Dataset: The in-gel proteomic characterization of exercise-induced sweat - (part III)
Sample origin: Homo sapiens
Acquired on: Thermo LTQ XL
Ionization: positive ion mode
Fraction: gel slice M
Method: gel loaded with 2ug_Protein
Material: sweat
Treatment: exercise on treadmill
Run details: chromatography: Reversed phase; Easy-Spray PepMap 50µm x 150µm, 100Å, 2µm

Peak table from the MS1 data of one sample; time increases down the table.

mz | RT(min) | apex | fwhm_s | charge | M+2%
1912.664 | 7.81 | 5.3e4 | 39 | - | -
1468.741 | 7.81 | 5.2e4 | 46 | 1 | -
1488.747 | 7.81 | 5.2e4 | 54 | 1 | 29
1907.711 | 7.81 | 5.0e4 | 46 | - | -
1503.780 | 7.81 | 4.9e4 | 46 | 1 | 39
1523.766 | 7.81 | 4.9e4 | 46 | 1 | 15
1599.763 | 7.81 | 4.8e4 | 46 | - | -
1079.838 | 7.81 | 4.8e4 | 46 | - | -
1236.784 | 7.94 | 2.0e5 | 54 | 1 | 21
539.930 | 7.94 | 1.2e5 | 76 | - | -
1506.739 | 7.94 | 1.1e5 | 54 | 1 | 45
923.877 | 7.94 | 1.1e5 | 54 | - | -
928.832 | 7.94 | 1.1e5 | 54 | 1 | -
1329.807 | 7.94 | 9.7e4 | 46 | 1 | 24
562.897 | 7.94 | 8.2e4 | 46 | - | -
670.950 | 7.94 | 8.2e4 | 46 | - | -
692.854 | 7.94 | 7.9e4 | 46 | - | -
983.857 | 7.94 | 7.0e4 | 54 | - | -
1054.897 | 7.94 | 6.4e4 | 54 | - | -
1776.691 | 7.94 | 5.8e4 | 46 | - | -
1758.699 | 7.94 | 4.7e4 | 46 | 1 | 41
1198.788 | 8.07 | 9.8e4 | 54 | 1 | -
1044.819 | 8.07 | 7.2e4 | 54 | - | -
1390.847 | 8.58 | 4.8e4 | 212 | - | -
1102.881 | 8.83 | 6.4e4 | 250 | 1 | -
1006.899 | 9.34 | 6.1e4 | 242 | - | -
714.912 | 11.48 | 1.4e5 | 257 | - | -
828.905 | 11.48 | 1.4e5 | 249 | - | -
540.915 | 11.61 | 1.7e5 | 288 | 1 | -
444.933 | 11.61 | 1.2e5 | 174 | 1 | 31
426.922 | 11.61 | 6.0e4 | 166 | - | -
558.925 | 11.61 | 5.5e4 | 166 | - | -
832.928 | 11.87 | 7.2e4 | 257 | - | -
718.934 | 11.87 | 6.8e4 | 264 | 1 | 44
814.917 | 12.00 | 1.3e5 | 264 | - | -
670.950 | 12.00 | 7.5e4 | 75 | - | -
923.877 | 12.00 | 7.2e4 | 75 | - | -
946.921 | 12.00 | 7.2e4 | 264 | - | -
698.948 | 12.12 | 4.2e5 | 257 | 1 | 10
1082.895 | 12.12 | 6.9e4 | 264 | 1 | -
854.910 | 12.12 | 5.2e4 | 196 | 1 | -
562.973 | 12.24 | 9.3e5 | 264 | 1 | 11
584.955 | 12.24 | 1.0e5 | 234 | 1 | 10
1077.940 | 12.24 | 6.6e4 | 90 | 1 | 19
834.923 | 12.36 | 5.8e4 | 158 | 1 | -
807.985 | 12.36 | 5.3e4 | 67 | - | -
428.994 | 12.49 | 2.3e5 | 181 | 1 | 8
407.012 | 12.49 | 1.1e5 | 90 | 1 | 9
835.000 | 12.73 | 1.2e5 | 58 | 1 | 16
699.025 | 12.73 | 1.1e5 | 78 | 1 | 14
831.028 | 12.73 | 4.8e4 | 73 | 1 | -
713.014 | 12.98 | 9.6e4 | 87 | 1 | 15
719.032 | 13.10 | 6.9e4 | 63 | 1 | -
583.056 | 13.18 | 5.2e5 | 80 | 1 | 16
734.995 | 13.33 | 5.7e4 | 65 | 1 | -
605.038 | 13.43 | 1.7e5 | 80 | 1 | 20
575.092 | 13.66 | 2.0e5 | 60 | 1 | -
577.069 | 13.66 | 1.3e5 | 95 | 1 | 16
599.020 | 13.66 | 7.7e4 | 87 | 1 | -
563.070 | 13.71 | 1.7e5 | 125 | 1 | -
851.111 | 13.71 | 7.9e4 | 60 | 1 | -
421.001 | 13.71 | 5.8e4 | 90 | - | -
695.073 | 13.71 | 4.8e4 | 75 | - | -
681.020 | 13.81 | 5.5e4 | 65 | - | -
829.129 | 13.94 | 3.0e5 | 113 | 1 | 26
561.115 | 13.94 | 6.8e4 | 96 | - | -
927.099 | 13.94 | 6.3e4 | 88 | 1 | 38
559.098 | 14.06 | 8.8e6 | 103 | 1 | 17
696.413 | 14.06 | 2.0e5 | 67 | 1 | -
575.073 | 14.06 | 1.6e5 | 82 | 1 | -
416.260 | 14.18 | 8.3e4 | 69 | - | -
482.737 | 14.31 | 6.3e4 | 67 | 2 | -
497.318 | 14.56 | 6.0e4 | 105 | - | -
617.270 | 14.56 | 5.5e4 | 112 | - | -
616.267 | 15.18 | 2.1e5 | 134 | - | -
365.234 | 15.43 | 5.9e4 | 52 | - | -
402.245 | 16.17 | 7.6e4 | 155 | - | -
537.116 | 16.29 | 5.5e6 | 199 | 1 | 16
554.143 | 16.29 | 4.2e5 | 192 | 1 | 19
1090.253 | 16.29 | 7.2e4 | 126 | 1 | 39
541.105 | 16.29 | 5.7e4 | 178 | - | -
822.198 | 16.42 | 2.0e5 | 178 | 1 | -
556.090 | 16.42 | 7.2e4 | 178 | 2 | -
539.131 | 16.55 | 5.0e4 | 185 | - | -
590.027 | 16.67 | 1.5e5 | 222 | - | -
805.171 | 16.67 | 8.4e4 | 184 | - | -
581.080 | 16.79 | 2.8e5 | 148 | 1 | -
422.062 | 16.79 | 9.8e4 | 124 | 2 | -
827.152 | 16.79 | 9.8e4 | 88 | 1 | -
478.079 | 16.79 | 6.9e4 | 155 | - | -
824.193 | 16.79 | 6.6e4 | 118 | - | -
849.135 | 16.79 | 6.6e4 | 214 | - | -
690.117 | 16.79 | 4.9e4 | 178 | - | -
583.294 | 16.91 | 1.7e5 | 36 | 2 | -
783.383 | 16.91 | 1.7e5 | 88 | 1 | 12
661.303 | 16.91 | 6.1e4 | 88 | 1 | -
925.122 | 16.91 | 5.8e4 | 58 | - | -
602.368 | 17.04 | 2.0e5 | 110 | 1 | -
689.055 | 17.04 | 1.5e5 | 110 | - | -
927.097 | 17.04 | 6.7e4 | 50 | - | -
591.034 | 17.04 | 6.2e4 | 110 | - | -
947.103 | 17.04 | 5.4e4 | 73 | - | -
673.028 | 17.15 | 1.1e5 | 80 | - | -
903.140 | 17.15 | 8.7e4 | 125 | 1 | 35
611.039 | 17.15 | 7.5e4 | 81 | - | -
635.093 | 17.15 | 7.1e4 | 103 | - | -
844.101 | 17.15 | 6.1e4 | 73 | - | -
881.351 | 17.15 | 5.7e4 | 66 | - | -
659.053 | 17.15 | 5.4e4 | 96 | - | -
830.108 | 17.27 | 7.1e4 | 73 | - | -
421.001 | 17.27 | 4.9e4 | 133 | - | -
515.328 | 17.38 | 2.6e6 | 132 | 1 | 4
601.365 | 17.38 | 6.8e5 | 130 | - | -
576.046 | 17.38 | 1.9e5 | 96 | 1 | -
583.056 | 17.38 | 8.4e4 | 51 | - | -
729.459 | 17.38 | 7.3e4 | 118 | - | -
605.037 | 17.38 | 5.3e4 | 66 | - | -
560.302 | 17.51 | 3.7e5 | 96 | 1 | -
562.059 | 17.51 | 2.5e5 | 73 | - | -
393.248 | 17.51 | 1.1e5 | 125 | - | -
404.976 | 17.64 | 6.8e4 | 88 | - | -
1197.546 | 17.77 | 1.1e5 | 37 | - | -
584.042 | 17.77 | 6.7e4 | 74 | - | -
623.347 | 17.77 | 5.1e4 | 115 | - | -
886.497 | 17.89 | 9.2e5 | 30 | 1 | 10
847.388 | 17.89 | 2.9e5 | 108 | 1 | 8
558.322 | 17.89 | 1.2e5 | 30 | - | -
582.065 | 17.89 | 8.4e4 | 81 | - | -
443.752 | 17.89 | 8.1e4 | 44 | - | -
672.365 | 18.01 | 1.1e5 | 37 | - | -
604.375 | 18.01 | 9.5e4 | 22 | - | -
707.902 | 18.01 | 8.2e4 | 22 | - | -
537.310 | 18.01 | 5.2e4 | 86 | - | -
908.445 | 18.14 | 4.5e5 | 41 | 1 | 11
531.348 | 18.14 | 1.8e5 | 41 | - | -
486.363 | 18.26 | 4.9e5 | 34 | 1 | -
809.377 | 18.26 | 7.7e4 | 35 | 1 | -
454.726 | 18.26 | 6.2e4 | 29 | - | -
411.067 | 18.38 | 5.9e4 | 107 | - | -
676.385 | 18.50 | 3.6e6 | 34 | 1 | 7
389.238 | 18.50 | 9.3e4 | 41 | - | -
459.034 | 18.50 | 8.3e4 | 148 | 1 | -
502.322 | 18.50 | 7.7e4 | 55 | - | -
583.797 | 18.50 | 7.6e4 | 49 | 2 | -
561.064 | 18.50 | 5.4e4 | 48 | - | -
437.052 | 18.50 | 5.0e4 | 141 | - | -
774.353 | 18.50 | 4.8e4 | 48 | - | -
698.367 | 18.59 | 2.4e5 | 41 | 1 | -
700.343 | 18.59 | 8.4e4 | 48 | - | -
720.350 | 18.59 | 6.2e4 | 48 | - | -
714.332 | 18.59 | 5.2e4 | 48 | - | -
513.312 | 19.30 | 1.2e6 | 28 | 1 | -
416.260 | 19.30 | 1.1e5 | 35 | - | -
459.014 | 19.53 | 6.6e4 | 55 | - | -
476.281 | 19.65 | 4.2e5 | 28 | - | -
484.066 | 19.65 | 3.3e5 | 183 | 1 | -
570.286 | 19.65 | 2.7e5 | 28 | - | -
717.423 | 19.65 | 1.2e5 | 21 | - | -
643.855 | 19.76 | 1.1e6 | 34 | 2 | -
531.091 | 19.76 | 5.3e4 | 150 | - | -
604.375 | 19.87 | 5.8e4 | 55 | - | -
879.446 | 20.22 | 5.7e4 | 29 | - | -
850.464 | 20.47 | 3.1e5 | 30 | 1 | -
466.997 | 20.59 | 7.7e4 | 254 | - | -
486.061 | 20.59 | 6.5e4 | 169 | - | -
445.035 | 20.84 | 5.3e5 | 231 | 1 | -
473.969 | 20.84 | 1.0e5 | 204 | - | -
487.003 | 20.84 | 5.5e4 | 241 | - | -
983.042 | 20.84 | 4.8e4 | 128 | - | -
939.082 | 20.84 | 4.8e4 | 122 | 1 | -
462.084 | 20.96 | 3.0e5 | 148 | 1 | 18
459.004 | 20.96 | 1.6e5 | 227 | 1 | 20
404.031 | 20.96 | 5.1e4 | 182 | - | -
610.793 | 21.09 | 2.2e6 | 21 | 2 | -
1220.580 | 21.09 | 1.2e6 | 21 | 1 | 27
578.794 | 21.09 | 3.1e5 | 36 | 2 | -
873.465 | 21.09 | 2.1e5 | 27 | 1 | 11
1002.508 | 21.09 | 2.0e5 | 21 | 1 | -
474.977 | 21.09 | 1.7e5 | 191 | 1 | -
461.234 | 21.09 | 1.4e5 | 41 | 1 | -
560.302 | 21.09 | 1.4e5 | 28 | 1 | -
673.386 | 21.09 | 1.2e5 | 27 | 1 | -
802.428 | 21.09 | 1.1e5 | 21 | 1 | -
865.060 | 21.09 | 1.1e5 | 150 | 1 | 40
438.084 | 21.09 | 9.3e4 | 171 | - | -
1073.545 | 21.09 | 8.5e4 | 27 | 1 | -
444.207 | 21.09 | 6.7e4 | 85 | - | -
597.286 | 21.09 | 5.8e4 | 21 | - | -
548.200 | 21.09 | 5.7e4 | 21 | - | -
419.159 | 21.09 | 5.7e4 | 21 | - | -
629.766 | 21.09 | 5.6e4 | 21 | 2 | -
622.771 | 21.09 | 5.3e4 | 27 | - | -
484.202 | 21.09 | 5.2e4 | 27 | - | -
1083.532 | 21.09 | 5.0e4 | 21 | - | -
1242.563 | 21.09 | 5.0e4 | 27 | - | -
443.039 | 21.19 | 3.1e6 | 231 | 1 | -
421.058 | 21.19 | 3.1e6 | 170 | 1 | 17
445.015 | 21.19 | 5.8e5 | 211 | 1 | 19
863.090 | 21.19 | 3.3e5 | 144 | 1 | 26
885.073 | 21.19 | 1.3e5 | 136 | 1 | -
